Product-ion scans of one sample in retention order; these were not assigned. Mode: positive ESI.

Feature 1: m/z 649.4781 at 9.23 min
107.0806 (0.029); 195.1138 (0.035); 204.1125 (0.033); 209.1065 (0.030); 226.9391 (0.040); 243.0943 (0.042); 271.1378 (0.036); 285.1422 (0.048)
468.2999 (0.049); 468.3582 (0.182); 469.2952 (0.061); 469.3400 (0.056); 519.2561 (0.034); 591.3967 (0.031); 646.5048 (0.045); 647.3431 (0.031)
647.4788 (0.153); 649.4799 (1.000)

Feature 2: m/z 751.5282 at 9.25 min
121.0654 (0.006); 184.0732 (0.014); 185.0778 (0.008); 226.9591 (0.013); 236.2292 (0.007); 245.0423 (0.032); 391.2805 (0.006); 479.4033 (0.007)
613.3171 (0.008); 613.3743 (0.023); 614.3571 (0.009); 615.2755 (0.007); 706.5253 (0.006); 748.4927 (0.007); 749.4456 (0.008); 749.5314 (0.029)
749.6058 (0.017); 751.5275 (1.000)

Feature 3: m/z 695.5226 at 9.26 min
121.1098 (0.048); 158.9545 (0.098); 168.0747 (0.052); 184.0887 (0.053); 216.9315 (0.098); 226.9533 (0.148); 343.2198 (0.047); 385.2284 (0.055)
462.3113 (0.053); 527.3909 (0.048); 560.2653 (0.087); 663.4905 (0.065); 692.4750 (0.056); 692.5317 (0.112); 693.4272 (0.087); 693.4592 (0.083)
693.5186 (0.199); 695.5249 (1.000)

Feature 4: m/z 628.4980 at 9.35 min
158.9710 (0.136); 165.0442 (0.049); 200.9509 (0.127); 226.9565 (0.179); 369.2468 (0.045); 560.5041 (1.000); 561.4263 (0.147); 561.5112 (0.545)
562.5067 (0.094); 625.4415 (0.042); 625.4992 (0.098); 626.3234 (0.085); 626.4804 (0.062)

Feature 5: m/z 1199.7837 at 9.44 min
153.0663 (0.019); 226.9576 (0.031); 563.2192 (0.034); 721.0886 (0.020); 731.4003 (0.022); 1197.7174 (0.021); 1199.7819 (1.000)

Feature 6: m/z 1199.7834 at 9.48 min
226.9469 (0.090); 362.9041 (0.101); 430.8860 (0.055); 643.4780 (0.051); 1197.6095 (0.068); 1197.7377 (0.070); 1199.7874 (1.000)

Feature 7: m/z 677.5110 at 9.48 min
135.0074 (0.064); 158.9618 (0.030); 181.0871 (0.024); 200.9543 (0.164); 207.0885 (0.025); 226.9369 (0.029); 270.9799 (0.030); 280.8824 (0.030)
336.9327 (0.034); 344.7721 (0.024); 419.3355 (0.029); 544.2650 (0.026); 607.4562 (0.039); 674.5134 (0.029); 674.5745 (0.027); 675.4118 (0.025)
675.5298 (0.152); 677.5108 (1.000)

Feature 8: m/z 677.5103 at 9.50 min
135.0059 (0.035); 200.9559 (0.089); 216.9234 (0.018); 218.9215 (0.018); 226.9561 (0.030); 270.9674 (0.021); 309.0735 (0.017); 336.9294 (0.026)
541.4039 (0.020); 607.4695 (0.029); 674.4918 (0.021); 674.5591 (0.017); 675.3547 (0.016); 675.4307 (0.023); 675.4631 (0.039); 675.5114 (0.053)
675.5505 (0.042); 677.5135 (1.000)

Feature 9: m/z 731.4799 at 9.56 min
134.9794 (0.033); 158.9608 (0.100); 216.9225 (0.051); 226.9200 (0.039); 226.9535 (0.259); 301.2099 (0.042); 373.2036 (0.049); 461.3269 (0.031)
663.3210 (0.037); 663.4927 (1.000); 664.5031 (0.436); 665.4910 (0.114); 666.5151 (0.056); 727.5513 (0.068); 728.5515 (0.046); 728.6198 (0.032)
729.4919 (0.048); 729.5399 (0.065)

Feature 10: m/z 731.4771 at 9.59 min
95.0889 (0.070); 107.9581 (0.049); 200.9401 (0.054); 226.9504 (0.307); 301.2197 (0.044); 349.1877 (0.061); 351.2071 (0.068); 425.2569 (0.047)
663.4214 (0.174); 663.4851 (1.000); 664.3728 (0.042); 664.4996 (0.463); 665.4907 (0.116); 728.5164 (0.076); 728.5634 (0.049); 729.5203 (0.122)
729.5660 (0.133); 729.6276 (0.047)

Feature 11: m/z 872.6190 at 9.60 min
158.9637 (0.060); 200.9528 (0.049); 218.9204 (0.024); 226.9126 (0.023); 226.9493 (0.132); 270.9661 (0.037); 336.9153 (0.020); 460.8495 (0.020)
464.8807 (0.038); 689.5085 (0.027); 804.3768 (0.032); 804.4662 (0.056); 804.6290 (1.000); 805.4463 (0.023); 805.6370 (0.492); 806.6317 (0.151)
827.5541 (0.025); 827.6094 (0.027)

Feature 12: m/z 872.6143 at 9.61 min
158.9605 (0.065); 172.0391 (0.021); 200.9524 (0.051); 226.9521 (0.108); 362.9264 (0.051); 404.9048 (0.025); 430.9110 (0.026); 735.4962 (0.027)
804.2838 (0.024); 804.6330 (1.000); 805.4012 (0.031); 805.6426 (0.504); 806.5074 (0.024); 806.5563 (0.034); 806.6444 (0.105); 807.6516 (0.026)
826.6406 (0.041); 827.6026 (0.040)

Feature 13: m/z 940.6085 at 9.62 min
100.1056 (0.035); 158.9732 (0.051); 176.0251 (0.035); 216.9223 (0.072); 226.9027 (0.055); 226.9533 (0.389); 270.9742 (0.035); 294.9301 (0.037)
362.9301 (0.131); 394.8853 (0.044); 410.8596 (0.038); 430.9049 (0.038); 804.3870 (0.064); 804.6300 (1.000); 805.5266 (0.045); 805.6356 (0.489)
806.3800 (0.038); 806.6186 (0.132)

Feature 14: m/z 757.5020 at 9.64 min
216.9244 (0.232); 226.9226 (0.080); 226.9515 (0.289); 236.2415 (0.328); 237.1049 (0.072); 237.2408 (0.141); 254.2475 (0.116); 339.2827 (0.134)
351.2328 (0.171); 645.4702 (0.073); 686.4343 (0.083); 689.4378 (0.223); 689.5157 (1.000); 690.4547 (0.185); 690.5222 (0.452); 691.5295 (0.218)
693.5416 (0.072); 755.5661 (0.197)

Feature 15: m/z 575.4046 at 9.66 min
135.0026 (0.036); 147.1114 (0.037); 200.9590 (0.084); 206.9729 (0.034); 207.0644 (1.000); 208.0609 (0.060); 209.0751 (0.045); 218.9161 (0.034)
226.9525 (0.063); 369.3570 (0.030); 371.1562 (0.034); 501.4429 (0.031); 573.4407 (0.037); 573.4826 (0.035)

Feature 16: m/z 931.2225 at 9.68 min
158.9698 (0.055); 176.0559 (0.051); 200.9625 (0.103); 216.9190 (0.146); 218.9020 (0.052); 226.9503 (0.607); 270.9738 (0.071); 294.9404 (0.087)
336.9298 (0.051); 351.2136 (0.063); 362.9226 (0.090); 388.8328 (0.057); 430.9100 (0.067); 804.5880 (0.053); 804.6355 (0.170); 866.6600 (0.079)
929.2252 (0.980); 931.2326 (1.000)

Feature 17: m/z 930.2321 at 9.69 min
135.0120 (0.067); 158.9715 (0.146); 216.9086 (0.135); 216.9235 (0.202); 218.9223 (0.088); 226.9535 (0.483); 270.9791 (0.064); 285.0078 (0.127)
294.9489 (0.071); 357.0652 (0.127); 358.0689 (0.063); 362.9430 (0.078); 373.1024 (0.073); 395.2819 (0.068); 804.6428 (0.183); 805.6230 (0.118)
866.6791 (0.064); 930.2346 (1.000)

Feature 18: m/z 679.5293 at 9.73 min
111.0069 (0.009); 135.0065 (0.028); 158.9634 (0.019); 163.0475 (0.010); 200.9545 (0.070); 204.0704 (0.010); 212.0486 (0.010); 226.9510 (0.025)
269.9923 (0.014); 270.9715 (0.017); 309.1572 (0.013); 368.8030 (0.010); 483.2698 (0.009); 541.4467 (0.011); 553.4299 (0.009); 677.3826 (0.011)
677.4998 (0.022); 679.5259 (1.000)

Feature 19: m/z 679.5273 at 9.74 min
135.0052 (0.029); 158.0295 (0.010); 158.9712 (0.015); 200.9233 (0.013); 200.9548 (0.121); 207.0302 (0.010); 216.9277 (0.014); 222.9954 (0.012)
226.9451 (0.036); 250.2131 (0.010); 270.9801 (0.028); 343.2146 (0.011); 609.5025 (0.011); 647.4632 (0.010); 677.3816 (0.010); 677.4865 (0.025)
677.5273 (0.044); 679.5252 (1.000)

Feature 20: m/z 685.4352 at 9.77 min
685.4342 (1.000)

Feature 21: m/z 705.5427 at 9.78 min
158.9659 (0.062); 200.9499 (0.042); 226.9504 (0.289); 439.1748 (0.058); 495.1981 (0.048); 495.2675 (0.164); 496.2700 (0.072); 551.3284 (0.177)
552.3096 (0.030); 607.3018 (0.028); 607.3930 (0.191); 608.3904 (0.046); 639.4934 (0.042); 640.4755 (0.029); 663.4424 (0.089); 664.4465 (0.036)
703.5172 (0.027); 705.5425 (1.000)

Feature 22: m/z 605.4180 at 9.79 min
147.1215 (0.031); 158.9643 (0.053); 162.0583 (0.028); 184.9749 (0.031); 200.9548 (0.192); 205.0474 (0.059); 206.0554 (0.052); 237.0723 (1.000)
238.0417 (0.028); 238.0780 (0.151); 268.9473 (0.028); 603.4833 (0.068); 605.4143 (0.275)

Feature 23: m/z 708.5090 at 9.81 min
158.9677 (0.116); 200.9513 (0.209); 226.9525 (0.126); 439.2021 (0.355); 495.1822 (0.112); 495.2626 (1.000); 496.2599 (0.321); 551.3229 (0.909)
552.3336 (0.317); 607.2990 (0.116); 607.3870 (0.752); 608.3888 (0.214); 609.4126 (0.093); 663.4506 (0.584); 664.4576 (0.252); 705.5417 (0.881)
706.4194 (0.117); 706.5407 (0.424)

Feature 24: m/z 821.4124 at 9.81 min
158.9618 (0.040); 200.9456 (0.026); 208.8945 (0.024); 216.9275 (0.049); 226.9516 (0.095); 280.9828 (0.035); 615.4987 (0.026); 685.2578 (0.035)
685.4311 (1.000); 686.3098 (0.025); 686.4427 (0.535); 687.4021 (0.051); 687.4478 (0.130); 688.4544 (0.036); 703.4106 (0.022); 726.4434 (0.024)
818.6505 (0.078); 819.6151 (0.037)

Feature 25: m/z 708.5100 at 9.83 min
200.9552 (0.163); 226.9463 (0.081); 336.9344 (0.099); 439.1951 (0.156); 495.1744 (0.085); 495.2661 (1.000); 496.2148 (0.087); 496.2587 (0.216)
551.3199 (0.891); 552.3282 (0.496); 607.3351 (0.099); 607.3935 (0.536); 608.3738 (0.116); 641.5183 (0.103); 663.4468 (0.283); 664.4496 (0.140)
705.5297 (0.469); 706.5404 (0.398)

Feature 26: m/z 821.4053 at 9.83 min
158.1971 (0.060); 158.9431 (0.047); 158.9661 (0.138); 216.9104 (0.067); 226.9514 (0.275); 379.0144 (0.051); 563.4637 (0.063); 615.4771 (0.068)
685.3220 (0.094); 685.4276 (1.000); 686.4383 (0.602); 687.4285 (0.143); 688.4521 (0.054); 689.4664 (0.061); 818.5980 (0.229); 818.6359 (0.283)
819.5515 (0.081); 819.6524 (0.180)

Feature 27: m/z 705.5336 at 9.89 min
158.9712 (0.108); 172.0331 (0.024); 200.9538 (0.042); 226.9085 (0.025); 226.9508 (0.429); 294.9309 (0.049); 336.9207 (0.021); 362.9268 (0.046)
495.2578 (0.077); 551.3186 (0.050); 607.3965 (0.053); 641.4982 (0.054); 663.4562 (0.040); 702.4991 (0.032); 703.4778 (0.030); 703.5213 (0.054)
703.5757 (0.022); 705.5391 (1.000)

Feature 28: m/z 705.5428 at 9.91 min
158.9662 (0.112); 200.9494 (0.067); 226.9526 (0.393); 265.1453 (0.021); 294.9333 (0.031); 299.1227 (0.023); 309.1356 (0.021); 319.1809 (0.024)
362.9147 (0.049); 495.2100 (0.024); 495.2494 (0.026); 551.3070 (0.030); 551.3427 (0.047); 607.3925 (0.058); 641.5095 (0.038); 663.4617 (0.021)
703.5136 (0.022); 705.5400 (1.000)

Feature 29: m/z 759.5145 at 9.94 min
158.9667 (0.083); 184.0647 (0.048); 191.0354 (0.036); 200.9602 (0.064); 216.9233 (0.065); 226.9504 (0.333); 329.2302 (0.056); 352.8659 (0.058)
352.8972 (0.087); 689.5232 (0.054); 691.5186 (1.000); 692.4094 (0.053); 692.5356 (0.412); 693.5264 (0.059); 694.5016 (0.054); 694.5392 (0.039)
756.5490 (0.069); 757.5877 (0.054)

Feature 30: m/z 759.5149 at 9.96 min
95.0922 (0.014); 101.0687 (0.027); 184.0783 (0.025); 200.9554 (0.015); 216.9228 (0.074); 226.9526 (0.089); 294.9325 (0.021); 329.2128 (0.015)
352.9030 (0.022); 373.2052 (0.044); 391.2189 (0.021); 620.4318 (0.017); 691.3589 (0.019); 691.5285 (1.000); 691.6290 (0.017); 692.2800 (0.018)
692.5314 (0.419); 693.5335 (0.131)

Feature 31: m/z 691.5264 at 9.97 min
109.1123 (0.040); 158.9078 (0.044); 158.9654 (0.064); 200.9554 (0.054); 216.9251 (0.088); 219.0626 (0.041); 226.9531 (0.212); 291.0938 (0.041)
294.9454 (0.063); 307.1454 (0.045); 627.5018 (0.040); 647.4512 (0.041); 688.4372 (0.097); 688.5380 (0.038); 689.4866 (0.064); 689.5676 (0.054)
689.6115 (0.043); 691.5256 (1.000)

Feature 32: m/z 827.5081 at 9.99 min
158.9697 (0.094); 200.9576 (0.062); 216.9237 (0.042); 218.8923 (0.035); 218.9240 (0.032); 226.9235 (0.040); 226.9532 (0.078); 264.2766 (0.034)
352.8864 (0.035); 691.3345 (0.044); 691.4333 (0.092); 691.5341 (1.000); 692.4028 (0.066); 692.5337 (0.521); 693.4735 (0.034); 693.5289 (0.103)
824.5154 (0.037); 825.5992 (0.035)

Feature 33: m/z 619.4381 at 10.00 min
205.0467 (0.182); 236.2388 (0.207); 237.2489 (0.037); 249.1057 (0.051); 251.0907 (1.000); 252.0903 (0.095); 253.0975 (0.050); 254.2457 (0.041)
351.9460 (0.048); 393.9632 (0.049); 413.9659 (0.040); 416.9562 (0.037); 455.9901 (0.054); 540.0014 (0.238); 558.0186 (0.065); 617.4672 (0.076)
617.5189 (0.146); 619.4309 (0.261)

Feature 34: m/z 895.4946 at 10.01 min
158.9648 (0.969); 164.9261 (0.108); 184.0777 (0.323); 200.9511 (0.068); 216.9215 (0.069); 218.9253 (0.055); 226.9550 (1.000); 227.9622 (0.056)
325.1994 (0.050); 352.9008 (0.100); 362.9105 (0.076); 433.3071 (0.063); 691.5374 (0.230); 692.5289 (0.063); 824.4734 (0.049); 824.6589 (0.086)

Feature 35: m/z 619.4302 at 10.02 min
205.0500 (0.111); 236.2406 (0.260); 249.1031 (0.247); 250.1013 (0.093); 251.0897 (1.000); 252.0998 (0.106); 254.2471 (0.129); 262.2452 (0.130)
287.9400 (0.129); 393.9747 (0.103); 415.9710 (0.099); 475.9865 (0.154); 477.9929 (0.109); 478.0150 (0.112); 540.0053 (0.514); 558.0178 (0.218)
617.5160 (0.091); 619.4388 (0.287)

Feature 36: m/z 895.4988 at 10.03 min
158.9653 (1.000); 164.9186 (0.048); 184.0753 (0.260); 216.9261 (0.109); 218.9240 (0.065); 226.9523 (0.621); 227.9509 (0.038); 341.3169 (0.041)
352.8968 (0.126); 420.8767 (0.055); 460.2291 (0.039); 490.8646 (0.052); 636.5380 (0.039); 691.5099 (0.145); 692.5078 (0.061); 762.5093 (0.039)
823.6537 (0.053); 824.4581 (0.059)

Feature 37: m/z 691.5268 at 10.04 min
125.1362 (0.049); 216.9245 (0.179); 226.9505 (0.386); 227.9580 (0.114); 307.1534 (0.083); 308.1547 (0.055); 323.1377 (0.078); 341.3080 (0.142)
351.2316 (0.158); 352.2144 (0.051); 352.8995 (0.091); 407.2691 (0.067); 623.4797 (0.073); 688.4485 (0.114); 688.5518 (0.048); 689.4590 (0.050)
689.5748 (0.189); 691.5295 (1.000)

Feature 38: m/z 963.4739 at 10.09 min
158.9654 (0.199); 164.9151 (0.065); 216.9283 (0.081); 226.9513 (1.000); 227.9591 (0.055); 270.9773 (0.045); 294.9364 (0.108); 299.1828 (0.053)
352.9062 (0.080); 362.9343 (0.056); 420.8925 (0.067); 423.9534 (0.043); 691.4739 (0.038); 691.5444 (0.085); 692.5068 (0.065); 693.5251 (0.042)
829.5630 (0.041); 831.6031 (0.039)

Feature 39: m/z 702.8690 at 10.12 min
135.0050 (0.027); 158.9639 (0.274); 178.0495 (0.024); 200.9502 (0.048); 206.0389 (0.025); 226.8986 (0.029); 226.9521 (1.000); 227.9578 (0.030)
294.9406 (0.090); 337.1631 (0.029); 362.9241 (0.187); 424.9321 (0.027); 662.4631 (0.024); 700.5156 (0.027)

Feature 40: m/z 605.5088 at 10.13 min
135.0065 (0.054); 200.9478 (0.453); 235.0912 (0.045); 237.0747 (0.102); 237.1056 (0.069); 239.1288 (0.084); 240.1255 (0.056); 313.2726 (0.049)
350.2635 (0.054); 603.4216 (0.047); 603.4880 (0.075); 605.5099 (1.000)

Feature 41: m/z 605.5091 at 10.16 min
109.0985 (0.029); 200.9536 (0.158); 237.0788 (0.044); 242.8236 (0.032); 250.2576 (0.037); 318.9431 (0.027); 336.9098 (0.031); 475.4131 (0.026)
603.4230 (0.033); 603.4860 (0.078); 605.5105 (1.000)

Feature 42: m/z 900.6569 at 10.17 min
158.9676 (0.126); 216.9250 (0.056); 218.9221 (0.046); 226.9057 (0.039); 226.9487 (0.273); 233.1302 (0.021); 362.9254 (0.036); 365.9410 (0.020)
631.5104 (0.021); 693.5129 (0.025); 693.5490 (0.029); 832.6638 (1.000); 833.5381 (0.038); 833.6658 (0.350); 834.6752 (0.157); 835.6717 (0.029)
854.6442 (0.054); 855.6624 (0.024)

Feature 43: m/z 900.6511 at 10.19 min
158.9647 (0.102); 200.9609 (0.023); 216.9191 (0.038); 218.9181 (0.022); 226.9484 (0.148); 294.9344 (0.023); 694.5409 (0.025); 832.3425 (0.020)
832.3757 (0.025); 832.4500 (0.034); 832.6612 (1.000); 833.4652 (0.027); 833.5574 (0.082); 833.6749 (0.491); 834.6718 (0.141); 835.6519 (0.026)
854.6246 (0.057); 855.6500 (0.019)

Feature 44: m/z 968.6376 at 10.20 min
132.9898 (0.038); 158.9653 (0.177); 226.8788 (0.041); 226.9536 (0.510); 228.9517 (0.058); 294.9118 (0.046); 294.9395 (0.038); 430.9145 (0.040)
498.8868 (0.039); 544.9327 (0.037); 705.5305 (0.050); 832.4069 (0.037); 832.4854 (0.041); 832.6661 (1.000); 833.5399 (0.046); 833.6633 (0.528)
834.6497 (0.218); 835.6719 (0.041)

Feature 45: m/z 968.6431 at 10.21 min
107.9640 (0.050); 158.9640 (0.239); 200.9437 (0.058); 216.9246 (0.095); 226.9502 (0.600); 227.9530 (0.055); 336.9239 (0.050); 352.8900 (0.059)
362.8983 (0.051); 420.8806 (0.068); 430.9043 (0.063); 832.4247 (0.050); 832.5519 (0.167); 832.6624 (1.000); 833.5065 (0.099); 833.6651 (0.702)
834.5927 (0.087); 834.6655 (0.189)

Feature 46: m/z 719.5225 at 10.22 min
176.0691 (0.068); 198.9854 (0.058); 200.9643 (0.056); 221.0788 (0.057); 226.9523 (0.119); 243.9433 (0.083); 307.1743 (0.078); 351.0988 (0.055)
351.1757 (1.000); 351.2260 (0.097); 352.1787 (0.222); 365.2020 (0.093); 369.3423 (0.079); 463.2727 (0.066); 630.0027 (0.051); 649.5100 (0.061)
717.5949 (0.137); 719.5253 (0.607)

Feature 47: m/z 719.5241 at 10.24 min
158.9667 (0.061); 177.0209 (0.053); 226.9506 (0.229); 243.9381 (0.120); 349.1096 (0.051); 351.0577 (0.050); 351.1172 (0.083); 351.1742 (1.000)
352.0989 (0.056); 352.1770 (0.161); 365.1913 (0.051); 366.1967 (0.087); 369.2912 (0.081); 587.5425 (0.053); 652.5786 (0.050); 717.4202 (0.048)
717.5306 (0.125); 719.5190 (0.642)

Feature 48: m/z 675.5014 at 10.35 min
95.0934 (0.015); 112.1271 (0.019); 135.0090 (0.025); 200.9548 (0.089); 207.0153 (0.020); 207.0635 (0.043); 208.0690 (0.039); 270.9779 (0.028)
305.1227 (0.029); 307.1489 (1.000); 308.1515 (0.158); 309.1337 (0.013); 336.9267 (0.032); 369.3441 (0.018); 404.9139 (0.013); 574.4390 (0.014)
675.4949 (0.391)

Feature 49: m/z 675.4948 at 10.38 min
132.9966 (0.017); 137.0464 (0.016); 158.9637 (0.040); 200.9547 (0.141); 201.9665 (0.017); 207.0583 (0.021); 226.9465 (0.022); 269.9922 (0.021)
270.9797 (0.028); 305.1507 (0.020); 307.0592 (0.026); 307.1516 (1.000); 308.1560 (0.165); 309.1612 (0.040); 336.9384 (0.027); 605.4788 (0.025)
673.4968 (0.018); 675.4905 (0.319)

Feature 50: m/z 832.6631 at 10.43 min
200.9560 (0.147); 216.9234 (0.061); 226.9551 (0.380); 270.9417 (0.072); 270.9799 (0.097); 298.0315 (0.060); 329.1196 (0.051); 362.9177 (0.063)
387.2742 (0.053); 420.8776 (0.080); 693.5433 (0.107); 694.5605 (0.125); 695.5265 (0.083); 695.5738 (0.070); 698.5016 (0.066); 770.5476 (0.060)
832.6667 (1.000)

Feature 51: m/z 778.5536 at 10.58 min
158.9616 (0.045); 200.9544 (0.034); 217.0670 (0.020); 226.9543 (0.082); 302.9984 (0.023); 577.0162 (0.021); 620.9459 (0.023); 642.3874 (0.034)
642.5801 (1.000); 643.4156 (0.030); 643.4779 (0.084); 643.5767 (0.395); 644.4736 (0.034); 644.5885 (0.139); 645.4969 (0.021); 645.6034 (0.023)
707.5474 (0.025); 708.5538 (0.030)

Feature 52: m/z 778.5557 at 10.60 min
200.9470 (0.021); 216.9198 (0.018); 226.9437 (0.041); 268.9617 (0.015); 277.2292 (0.016); 300.9291 (0.015); 392.1944 (0.016); 642.3623 (0.021)
642.4342 (0.039); 642.5790 (1.000); 642.6779 (0.015); 643.4670 (0.060); 643.5822 (0.437); 644.5275 (0.050); 644.5854 (0.103); 645.5895 (0.026)
707.5450 (0.021); 775.6026 (0.016)

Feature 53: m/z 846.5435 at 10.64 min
127.1220 (0.041); 158.9156 (0.060); 158.9677 (1.000); 200.9512 (0.107); 216.9231 (0.102); 226.9485 (0.667); 251.1170 (0.044); 298.3043 (0.044)
336.9338 (0.048); 340.0432 (0.039); 436.8959 (0.042); 642.5771 (0.337); 643.5842 (0.110); 707.4374 (0.057); 708.5292 (0.041); 711.5077 (0.057)

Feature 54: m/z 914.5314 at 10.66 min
135.0026 (0.043); 149.0276 (0.033); 158.9641 (0.378); 200.9504 (0.070); 216.9236 (0.035); 226.9507 (1.000); 227.9531 (0.053); 249.1500 (0.033)
294.9422 (0.178); 352.8962 (0.053); 441.1425 (0.033); 642.5120 (0.059); 642.5853 (0.183); 643.5702 (0.060); 644.5731 (0.056); 846.6665 (0.048)

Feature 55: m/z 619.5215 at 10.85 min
158.9520 (0.136); 224.2418 (0.114); 226.9550 (0.181); 236.2360 (1.000); 254.2417 (0.144); 270.9811 (0.111); 280.9826 (0.111); 331.9418 (0.154)
352.9384 (0.138); 413.9823 (0.123); 449.2324 (0.127); 456.0133 (0.155); 475.9835 (0.126); 477.9532 (0.201); 477.9897 (0.227); 540.0007 (0.448)
558.0176 (0.188); 619.5244 (0.147)

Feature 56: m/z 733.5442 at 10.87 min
158.9656 (0.144); 216.9196 (0.026); 226.9521 (0.496); 227.9554 (0.032); 256.9581 (0.023); 294.9405 (0.023); 322.9596 (0.029); 324.8903 (0.039)
362.9262 (0.090); 365.0885 (0.038); 365.1902 (1.000); 366.1355 (0.051); 366.1984 (0.225); 367.1858 (0.040); 445.0067 (0.024); 668.5193 (0.026)
668.6023 (0.023); 733.5371 (0.391)

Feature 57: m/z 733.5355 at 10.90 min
95.0935 (0.012); 134.9904 (0.014); 158.9682 (0.054); 226.9504 (0.201); 256.9610 (0.020); 294.9381 (0.025); 324.8789 (0.011); 333.1543 (0.014)
347.1967 (0.013); 362.9244 (0.016); 365.0753 (0.020); 365.1920 (1.000); 366.0705 (0.012); 366.1906 (0.182); 367.1788 (0.028); 597.4927 (0.016)
688.5314 (0.012); 733.5338 (0.431)

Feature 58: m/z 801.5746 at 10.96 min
158.9612 (0.139); 216.9101 (0.064); 226.9552 (1.000); 243.0593 (0.067); 243.9405 (0.064); 255.9830 (0.058); 256.0731 (0.066); 294.9303 (0.063)
298.0112 (0.053); 362.9240 (0.159); 387.1576 (0.091); 421.9096 (0.054); 430.9095 (0.054); 431.2208 (0.059); 644.4276 (0.053); 663.5814 (0.058)
799.5713 (0.059); 801.5762 (0.536)

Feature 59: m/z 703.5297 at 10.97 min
158.9665 (0.060); 226.9533 (0.213); 294.9384 (0.014); 335.1833 (1.000); 336.1056 (0.015); 336.1861 (0.213); 337.1881 (0.020); 362.9269 (0.020)
703.5267 (0.442)

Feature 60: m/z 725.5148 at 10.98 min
147.1175 (0.055); 161.1355 (0.043); 189.1688 (0.039); 226.9560 (0.046); 339.1530 (0.355); 340.1594 (0.081); 357.1635 (1.000); 358.1667 (0.165)
359.1681 (0.042); 369.3532 (0.069); 370.3551 (0.028); 656.5878 (0.099); 657.5941 (0.054); 659.5507 (0.034); 685.4423 (0.108); 723.5660 (0.030)
723.6038 (0.038); 725.5115 (0.256)

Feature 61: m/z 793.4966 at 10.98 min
147.1186 (0.052); 158.9674 (0.038); 161.1340 (0.068); 189.1729 (0.034); 226.9474 (0.095); 339.1538 (0.212); 357.0817 (0.033); 357.1646 (1.000)
358.1687 (0.155); 369.3525 (0.082); 370.3577 (0.102); 656.5812 (0.101); 657.6021 (0.051); 659.5467 (0.069); 725.5084 (0.740); 726.4103 (0.056)
726.5082 (0.320); 727.5219 (0.085)

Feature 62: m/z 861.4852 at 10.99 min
158.9622 (0.089); 226.9555 (0.226); 229.1983 (0.041); 314.9942 (0.040); 317.9098 (0.042); 339.1556 (0.133); 340.1599 (0.083); 357.0984 (0.092)
357.1635 (1.000); 358.1676 (0.225); 369.3508 (0.089); 370.3565 (0.062); 657.6067 (0.038); 725.3836 (0.079); 725.5118 (0.696); 726.4008 (0.052)
726.5153 (0.432); 727.5180 (0.125)

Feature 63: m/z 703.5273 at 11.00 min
158.9671 (0.018); 226.9523 (0.071); 335.1820 (1.000); 336.1858 (0.170); 337.1891 (0.022); 703.5280 (0.456)

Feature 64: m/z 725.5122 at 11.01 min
95.0895 (0.027); 135.1180 (0.026); 147.1216 (0.041); 161.1347 (0.047); 215.1827 (0.019); 339.1528 (0.266); 340.1632 (0.061); 357.0612 (0.022)
357.1631 (1.000); 358.1682 (0.153); 359.1728 (0.020); 369.3494 (0.080); 656.5948 (0.076); 657.5656 (0.022); 657.6066 (0.022); 685.4346 (0.069)
686.4357 (0.025); 725.5172 (0.178)

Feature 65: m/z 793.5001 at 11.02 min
109.1074 (0.035); 135.1200 (0.034); 161.1374 (0.034); 226.9550 (0.039); 339.1453 (0.153); 340.1561 (0.031); 357.0999 (0.082); 357.1646 (1.000)
358.1689 (0.177); 369.3500 (0.069); 370.3556 (0.042); 656.5881 (0.102); 657.6021 (0.035); 725.5098 (0.596); 726.3940 (0.035); 726.4515 (0.056)
726.5178 (0.281); 727.5121 (0.076)

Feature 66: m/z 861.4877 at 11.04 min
135.0093 (0.024); 147.1107 (0.023); 158.9686 (0.137); 161.1422 (0.039); 226.9521 (0.070); 273.2512 (0.024); 339.1556 (0.117); 357.1641 (1.000)
358.0969 (0.029); 358.1687 (0.155); 359.1678 (0.036); 369.3236 (0.025); 369.3591 (0.044); 725.3284 (0.026); 725.5118 (0.501); 726.5092 (0.251)
727.4982 (0.102); 793.4935 (0.032)

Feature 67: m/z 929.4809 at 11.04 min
158.9666 (0.156); 217.2103 (0.069); 226.9529 (0.230); 357.0968 (0.077); 357.1606 (0.628); 358.1612 (0.281); 359.1693 (0.064); 369.3468 (0.073)
703.5372 (0.044); 725.5114 (1.000); 726.3749 (0.077); 726.4408 (0.057); 726.5138 (0.535); 727.5125 (0.126); 728.5204 (0.061); 793.5035 (0.043)
860.6929 (0.090); 861.6753 (0.083)

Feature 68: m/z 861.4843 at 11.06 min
107.9677 (0.039); 135.1168 (0.061); 158.9637 (0.069); 161.1330 (0.052); 226.9539 (0.222); 259.2444 (0.039); 270.9860 (0.039); 339.1616 (0.069)
357.1628 (1.000); 358.1662 (0.159); 369.3595 (0.063); 725.4202 (0.129); 725.5109 (0.648); 726.3595 (0.040); 726.4495 (0.090); 726.5168 (0.499)
727.4637 (0.047); 727.5007 (0.058)

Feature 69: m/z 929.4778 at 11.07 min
158.9674 (0.079); 226.9556 (0.608); 227.9463 (0.077); 270.9749 (0.086); 294.9397 (0.091); 339.1460 (0.117); 357.1692 (0.867); 358.1194 (0.071)
358.1700 (0.108); 369.3557 (0.153); 725.4510 (0.305); 725.5078 (1.000); 726.4282 (0.122); 726.5245 (0.469); 727.4612 (0.094); 727.5146 (0.229)
860.6904 (0.296); 861.7051 (0.144)

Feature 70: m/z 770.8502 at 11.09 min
132.9909 (0.025); 158.9665 (0.157); 226.9133 (0.099); 226.9518 (1.000); 227.9224 (0.026); 227.9536 (0.046); 228.9558 (0.033); 294.9342 (0.052)
362.8859 (0.053); 362.9250 (0.122); 399.2128 (0.036); 401.2296 (0.041); 405.1761 (0.028); 405.2464 (0.032); 430.9053 (0.092); 633.5399 (0.026)
767.5002 (0.036); 768.5652 (0.025)

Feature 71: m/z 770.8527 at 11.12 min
158.9668 (0.189); 162.0307 (0.019); 226.9513 (1.000); 227.9553 (0.098); 294.9347 (0.085); 298.9736 (0.019); 362.8723 (0.025); 362.9247 (0.140)
399.1062 (0.020); 401.1925 (0.044); 405.2504 (0.020); 429.0388 (0.023); 430.9100 (0.052); 501.0043 (0.020); 767.5484 (0.019); 767.8179 (0.018)
768.5149 (0.024)

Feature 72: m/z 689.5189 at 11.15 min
121.1026 (0.030); 207.0515 (0.044); 226.9542 (0.056); 243.9857 (0.035); 281.0026 (0.037); 320.1857 (0.040); 321.0816 (0.064); 321.1635 (1.000)
322.1275 (0.031); 322.1694 (0.238); 620.4984 (0.040); 685.4094 (0.071); 686.3801 (0.042); 686.4490 (0.061); 687.3967 (0.040); 687.4439 (0.053)
687.5955 (0.062); 689.5179 (0.316)

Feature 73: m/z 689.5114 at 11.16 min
215.1832 (0.030); 216.9227 (0.062); 226.9538 (0.075); 267.0852 (0.035); 303.1702 (0.031); 303.1997 (0.041); 320.1835 (0.048); 321.0196 (0.046)
321.0756 (0.030); 321.1707 (1.000); 322.1335 (0.039); 322.1678 (0.146); 686.4406 (0.125); 687.4434 (0.060); 687.5756 (0.035); 689.5112 (0.298)

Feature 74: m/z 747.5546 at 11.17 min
135.0064 (0.080); 200.9545 (0.107); 226.9539 (0.145); 270.9806 (0.164); 333.1653 (0.039); 336.9183 (0.034); 359.2209 (0.037); 377.1822 (0.036)
377.2283 (0.040); 379.2119 (1.000); 380.2126 (0.145); 381.2235 (0.047); 383.2223 (0.032); 472.8714 (0.031); 472.9698 (0.040); 745.5608 (0.046)
745.6431 (0.038); 747.5576 (0.411)

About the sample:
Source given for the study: animalia
Acquired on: maXis
Preparation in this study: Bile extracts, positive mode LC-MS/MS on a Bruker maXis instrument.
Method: positive mode LC-MS/MS, maXis
Material: bile
Title: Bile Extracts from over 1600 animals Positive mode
